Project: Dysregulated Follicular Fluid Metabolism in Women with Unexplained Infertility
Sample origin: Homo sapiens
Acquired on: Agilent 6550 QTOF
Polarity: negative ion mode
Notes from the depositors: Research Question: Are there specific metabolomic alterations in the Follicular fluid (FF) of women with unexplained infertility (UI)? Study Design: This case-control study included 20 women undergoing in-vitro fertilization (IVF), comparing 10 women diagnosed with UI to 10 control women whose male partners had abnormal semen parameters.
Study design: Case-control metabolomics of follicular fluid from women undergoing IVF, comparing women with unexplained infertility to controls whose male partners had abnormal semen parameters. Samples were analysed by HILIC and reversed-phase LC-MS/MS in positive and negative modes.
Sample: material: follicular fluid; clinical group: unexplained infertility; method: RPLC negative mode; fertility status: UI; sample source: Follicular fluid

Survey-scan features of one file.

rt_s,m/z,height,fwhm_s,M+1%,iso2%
769,576.8080,2.3e3,272,-,-
769,506.8876,2.1e3,272,-,-
773,737.0171,4.0e3,301,-,-
773,816.5319,3.8e3,254,-,-
773,747.0199,3.8e3,298,-,-
773,727.0189,3.8e3,305,-,-
773,819.0227,3.6e3,301,-,-
773,849.0235,3.5e3,287,-,-
773,841.0251,3.3e3,309,-,-
773,823.0233,3.3e3,299,-,-
773,869.0245,3.1e3,305,-,-
773,132.9905,3.1e3,271,-,-
773,891.0277,3.1e3,305,-,-
773,895.0247,2.9e3,305,-,-
773,933.0292,2.7e3,301,-,-
773,943.0303,2.7e3,304,-,-
773,508.8856,2.6e3,289,-,-
773,931.0304,2.6e3,294,-,-
773,239.0112,2.1e3,75,-,-
773,894.6045,1.6e3,31,-,-
774,697.0171,4.2e3,288,-,-
774,733.0194,4.2e3,294,-,-
774,653.0146,4.1e3,299,-,-
774,711.0176,4.0e3,292,-,-
774,775.0204,3.8e3,294,-,-
774,761.0198,3.7e3,298,-,-
774,851.0240,3.5e3,304,-,-
774,544.8441,3.5e3,279,-,-
774,825.0233,3.4e3,301,-,-
774,839.0228,3.4e3,292,-,-
774,923.0299,2.9e3,294,-,-
774,993.0335,2.6e3,294,-,-
774,955.0315,2.6e3,294,-,-
774,540.8490,2.6e3,287,-,-
774,195.0042,2.2e3,56,-,-
778,699.0164,4.0e3,305,-,-
778,831.0223,3.5e3,301,-,-
778,795.0182,3.4e3,304,-,-
778,847.0254,3.3e3,294,-,-
778,805.0226,3.3e3,301,-,-
